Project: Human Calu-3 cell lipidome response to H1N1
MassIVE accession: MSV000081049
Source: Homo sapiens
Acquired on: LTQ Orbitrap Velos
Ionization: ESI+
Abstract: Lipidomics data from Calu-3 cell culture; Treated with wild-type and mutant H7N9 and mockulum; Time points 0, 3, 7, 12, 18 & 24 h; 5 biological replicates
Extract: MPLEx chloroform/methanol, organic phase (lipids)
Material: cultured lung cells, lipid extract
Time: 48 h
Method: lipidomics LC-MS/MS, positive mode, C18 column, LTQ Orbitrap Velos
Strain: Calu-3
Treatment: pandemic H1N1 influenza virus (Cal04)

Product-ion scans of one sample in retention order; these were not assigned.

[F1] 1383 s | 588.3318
m/z (Th) | rel. int.
:--- | :---
152.0046 | 30
219.1711 | 24
241.1528 | 9
370.1688 | 57
425.3199 | 2
588.3322 | 100

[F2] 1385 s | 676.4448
m/z (Th) | rel. int.
:--- | :---
184.0169 | 100
561.4234 | 3
564.3224 | 6
601.4169 | 3
602.4582 | 3
619.2372 | 10
620.2957 | 56
658.4403 | 9
659.4089 | 3
667.5533 | 3

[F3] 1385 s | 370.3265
m/z (Th) | rel. int.
:--- | :---
106.0848 | 100
152.0045 | 3
195.0330 | 11
309.2742 | 20
328.0770 | 2
352.3154 | 5
370.3275 | 43

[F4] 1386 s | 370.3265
m/z (Th) | rel. int.
:--- | :---
88.0452 | 9
106.0635 | 100
227.1448 | 8
294.8853 | 4
309.2519 | 93
310.1009 | 6
328.1323 | 10
328.9616 | 15
352.2543 | 68
353.2952 | 29

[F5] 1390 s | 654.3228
m/z (Th) | rel. int.
:--- | :---
269.1191 | 14
271.0221 | 11
369.2137 | 18
468.5558 | 12
581.4372 | 11
596.4498 | 11
598.3096 | 44
629.0778 | 12
637.1353 | 100
638.1357 | 11

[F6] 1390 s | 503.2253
m/z (Th) | rel. int.
:--- | :---
117.0080 | 5
122.0695 | 16
147.0182 | 9
321.0237 | 46
347.0749 | 3
377.0853 | 100
433.1471 | 20
444.2497 | 4
447.1624 | 18
503.2235 | 91

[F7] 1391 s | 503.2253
m/z (Th) | rel. int.
:--- | :---
281.1066 | 3
377.0853 | 62
383.2697 | 2
433.1335 | 100
444.3682 | 4
447.1857 | 63
485.1877 | 8
486.1190 | 4
494.3218 | 3

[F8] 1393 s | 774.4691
m/z (Th) | rel. int.
:--- | :---
184.0490 | 78
527.3552 | 9
556.0876 | 10
699.2385 | 11
701.3013 | 8
714.3760 | 21
715.4662 | 8
730.4496 | 27
756.8953 | 100
757.6512 | 47

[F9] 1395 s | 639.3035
m/z (Th) | rel. int.
:--- | :---
337.0188 | 5
338.0221 | 5
393.0804 | 6
394.0839 | 11
395.0858 | 8
526.1749 | 17
527.1779 | 38
582.2369 | 22
583.2397 | 100
639.3016 | 11

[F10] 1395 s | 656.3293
m/z (Th) | rel. int.
:--- | :---
283.2712 | 6
478.1955 | 6
506.2234 | 10
567.1848 | 8
600.3212 | 9
611.6410 | 11
614.2446 | 9
629.5108 | 8
638.7578 | 18
639.4799 | 100

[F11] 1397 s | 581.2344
m/z (Th) | rel. int.
:--- | :---
147.1149 | 2
239.0435 | 2
337.0194 | 10
393.0815 | 21
394.0849 | 3
469.1117 | 9
470.1145 | 2
525.1725 | 60
526.1763 | 14
581.2350 | 100

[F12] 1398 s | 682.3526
m/z (Th) | rel. int.
:--- | :---
393.0823 | 4
469.1002 | 2
525.1721 | 17
581.2339 | 100
637.2957 | 49

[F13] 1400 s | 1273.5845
m/z (Th) | rel. int.
:--- | :---
525.1754 | 11
581.2593 | 38
637.3384 | 100
638.1288 | 4

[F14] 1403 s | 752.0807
m/z (Th) | rel. int.
:--- | :---
111.0427 | 7
114.0896 | 16
115.0738 | 64
123.1149 | 6
125.0575 | 7
143.0681 | 100
163.1456 | 5
171.0624 | 8
304.2593 | 16
647.0367 | 6

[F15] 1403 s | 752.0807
m/z (Th) | rel. int.
:--- | :---
304.3369 | 13
392.1542 | 9
453.2662 | 12
491.2868 | 8
615.3467 | 15
693.2021 | 53
697.3105 | 80
708.4988 | 20
730.5531 | 10
735.1177 | 100

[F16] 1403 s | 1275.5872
m/z (Th) | rel. int.
:--- | :---
525.2334 | 9
526.2518 | 19
527.3995 | 7
581.2130 | 27
582.3753 | 46
583.3514 | 14
637.3748 | 69
638.3156 | 100
639.4119 | 92
640.1112 | 5

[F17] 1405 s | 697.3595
m/z (Th) | rel. int.
:--- | :---
210.9131 | 4
374.9054 | 5
393.9283 | 4
469.0908 | 6
509.1236 | 6
525.1750 | 9
527.1571 | 5
581.2327 | 100
637.2951 | 86
659.2784 | 12

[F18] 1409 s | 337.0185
m/z (Th) | rel. int.
:--- | :---
98.9830 | 6
141.0680 | 13
151.0134 | 21
159.0782 | 8
163.0133 | 27
175.0130 | 20
181.0235 | 5
187.0129 | 5
227.0435 | 18
337.0190 | 100

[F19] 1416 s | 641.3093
m/z (Th) | rel. int.
:--- | :---
339.0243 | 12
340.0265 | 9
395.0859 | 15
396.0878 | 17
397.0906 | 9
528.1808 | 33
529.1823 | 41
584.2418 | 32
585.2448 | 100
641.3093 | 9

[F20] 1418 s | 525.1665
m/z (Th) | rel. int.
:--- | :---
141.0685 | 4
227.0444 | 4
239.0442 | 23
283.1064 | 3
337.0201 | 11
393.0827 | 4
413.0508 | 9
469.1128 | 67
470.1157 | 15
525.1739 | 100

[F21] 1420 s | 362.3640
m/z (Th) | rel. int.
:--- | :---
307.2458 | 100
323.7682 | 24
349.0353 | 73

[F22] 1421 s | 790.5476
m/z (Th) | rel. int.
:--- | :---
506.2887 | 10
605.6873 | 100
620.4612 | 13
659.3026 | 11
705.3954 | 15
710.5461 | 12
712.7167 | 11
734.7249 | 24
766.3202 | 11
773.7327 | 14

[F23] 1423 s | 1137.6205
m/z (Th) | rel. int.
:--- | :---
722.0499 | 69
757.5848 | 100
975.7760 | 76
979.9614 | 68
994.7130 | 55
1017.7892 | 77
1022.8582 | 63
1065.6321 | 68
1095.3066 | 80
1119.5651 | 74

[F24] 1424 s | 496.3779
m/z (Th) | rel. int.
:--- | :---
104.1055 | 28
133.0840 | 100
177.1093 | 25
184.0702 | 13
195.1194 | 5
239.1450 | 6
283.1708 | 16
285.2746 | 4
364.0158 | 5
479.3857 | 5

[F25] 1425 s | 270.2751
m/z (Th) | rel. int.
:--- | :---
158.1515 | 48
229.9202 | 4
239.9158 | 1
270.2752 | 100

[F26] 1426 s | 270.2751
m/z (Th) | rel. int.
:--- | :---
143.1024 | 3
157.1623 | 3
158.1578 | 100
159.1944 | 12
172.2082 | 4
184.1900 | 5
212.9563 | 3
228.0948 | 3
246.0464 | 4
253.3109 | 10

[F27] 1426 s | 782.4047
m/z (Th) | rel. int.
:--- | :---
146.9795 | 37
184.0702 | 100
493.0667 | 7
501.3280 | 11
577.5032 | 9
599.4914 | 23
710.5712 | 6
716.8016 | 6
758.9901 | 8
779.6920 | 6

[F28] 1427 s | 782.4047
m/z (Th) | rel. int.
:--- | :---
599.5979 | 12
660.5043 | 4
697.3403 | 8
710.3099 | 5
719.5409 | 5
723.5472 | 100
736.6440 | 6
750.5275 | 5
764.6605 | 10
773.0399 | 11

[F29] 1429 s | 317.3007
m/z (Th) | rel. int.
:--- | :---
93.1098 | 49
161.1389 | 11
209.1573 | 7
214.2038 | 16
215.1178 | 17
243.2107 | 8
257.0529 | 8
271.2180 | 15
299.2189 | 100
300.1719 | 9

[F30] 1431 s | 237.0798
m/z (Th) | rel. int.
:--- | :---
116.9664 | 79
134.9767 | 10
152.9869 | 3
195.0331 | 100
237.0804 | 7
